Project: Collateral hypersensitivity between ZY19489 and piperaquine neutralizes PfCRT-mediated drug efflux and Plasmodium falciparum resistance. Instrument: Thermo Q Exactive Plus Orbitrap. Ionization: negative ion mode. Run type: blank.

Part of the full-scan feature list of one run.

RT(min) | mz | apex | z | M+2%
18.69 | 495.381 | 1.1e5 | - | -
18.69 | 567.402 | 9.8e4 | - | -
18.69 | 475.230 | 8.3e4 | - | -
18.69 | 476.226 | 7.5e4 | - | -
18.69 | 472.340 | 7.4e4 | - | -
18.69 | 289.145 | 6.8e4 | - | -
18.70 | 403.231 | 4.1e5 | 1 | 35
18.70 | 307.166 | 3.2e5 | 1 | -
18.70 | 343.132 | 2.7e5 | - | -
18.70 | 534.308 | 2.3e5 | 1 | -
18.70 | 432.219 | 1.7e5 | - | -
18.70 | 428.313 | 1.4e5 | 1 | -
18.70 | 331.224 | 1.1e5 | - | -
18.70 | 345.129 | 6.7e4 | - | -
18.70 | 370.151 | 6.3e4 | - | -
18.70 | 596.429 | 6.1e4 | - | -
18.70 | 394.260 | 5.7e4 | - | -
18.71 | 374.217 | 1.5e5 | - | -
18.71 | 298.194 | 1.2e5 | - | -
18.71 | 332.224 | 6.3e4 | - | -
18.71 | 512.371 | 6.2e4 | - | -
18.72 | 267.160 | 1.9e5 | - | -
18.72 | 326.162 | 1.3e5 | - | -
18.72 | 373.220 | 7.5e4 | - | -
18.72 | 360.293 | 6.6e4 | - | -
18.72 | 438.359 | 6.6e4 | - | -
18.73 | 298.275 | 5.0e5 | 1 | -
18.73 | 425.339 | 3.3e5 | 1 | -
18.73 | 415.355 | 2.1e5 | 1 | -
18.73 | 294.244 | 1.1e5 | - | -
18.73 | 410.219 | 7.2e4 | - | -
18.73 | 322.167 | 7.1e4 | - | -
18.73 | 332.209 | 5.9e4 | - | -
18.74 | 352.213 | 3.9e5 | 1 | -
18.74 | 457.402 | 2.6e5 | 1 | -
18.74 | 295.240 | 1.2e5 | - | -
18.74 | 402.342 | 6.5e4 | - | -
18.74 | 557.382 | 5.6e4 | - | -
18.76 | 354.193 | 3.7e5 | 1 | -
18.76 | 337.287 | 2.9e5 | 1 | -
18.76 | 321.182 | 1.6e5 | - | -
18.76 | 368.172 | 1.0e5 | - | -
18.76 | 255.161 | 6.6e4 | - | -
18.76 | 313.250 | 6.5e4 | - | -
18.76 | 364.196 | 6.5e4 | - | -
18.76 | 287.150 | 6.1e4 | - | -
18.76 | 374.181 | 6.0e4 | - | -
18.77 | 342.193 | 2.5e5 | 1 | -
18.77 | 266.104 | 8.7e4 | - | -
18.77 | 332.164 | 8.4e4 | - | -
18.77 | 319.216 | 6.2e4 | - | -
18.77 | 342.213 | 6.1e4 | - | -
18.77 | 426.251 | 5.9e4 | - | -
18.78 | 509.360 | 3.0e5 | 1 | -
18.78 | 409.344 | 1.4e5 | 1 | -
18.78 | 254.213 | 1.3e5 | - | -
18.78 | 363.193 | 7.2e4 | - | -
18.78 | 305.159 | 6.5e4 | - | -
18.79 | 469.365 | 3.5e5 | 1 | -
18.79 | 395.222 | 1.5e5 | - | -
18.79 | 510.392 | 6.2e4 | - | -
18.79 | 555.366 | 5.7e4 | - | -
18.80 | 255.172 | 2.3e5 | - | -
18.80 | 396.218 | 2.0e5 | - | -
18.80 | 277.145 | 1.3e5 | - | -
18.80 | 523.376 | 1.2e5 | - | -
18.80 | 347.205 | 1.2e5 | - | -
18.80 | 362.181 | 1.0e5 | - | -
18.80 | 525.391 | 9.0e4 | - | -
18.80 | 429.334 | 7.0e4 | - | -
18.80 | 320.182 | 5.8e4 | - | -
18.81 | 404.281 | 1.1e5 | - | -
18.81 | 369.313 | 1.1e5 | - | -
18.81 | 347.211 | 7.3e4 | - | -
18.81 | 410.234 | 6.2e4 | - | -
18.82 | 346.167 | 1.5e5 | - | -
18.82 | 313.185 | 1.1e5 | - | -
18.82 | 339.145 | 8.8e4 | - | -
18.82 | 264.034 | 5.7e4 | - | -
18.82 | 306.045 | 5.5e4 | - | -
18.83 | 267.208 | 4.6e5 | 1 | -
18.83 | 370.297 | 6.6e4 | - | -
18.84 | 302.161 | 1.1e5 | - | -
18.84 | 372.251 | 9.6e4 | - | -
18.85 | 428.350 | 2.2e5 | 1 | -
18.85 | 299.198 | 1.9e5 | - | -
18.85 | 312.229 | 1.0e5 | - | -
18.86 | 284.151 | 5.1e5 | 1 | -
18.86 | 294.208 | 2.8e5 | 1 | -
18.86 | 330.193 | 2.6e5 | 1 | -
18.86 | 327.266 | 1.8e5 | 1 | -
18.86 | 334.167 | 1.6e5 | - | -
18.86 | 305.187 | 1.0e5 | - | -
18.86 | 356.228 | 7.8e4 | - | -
18.86 | 362.219 | 5.8e4 | - | -
18.86 | 269.140 | 1.3e5 | - | -
18.86 | 308.151 | 6.5e4 | - | -
18.86 | 313.166 | 6.2e4 | - | -
18.87 | 264.161 | 2.8e5 | - | -
18.87 | 335.198 | 2.6e5 | 1 | -
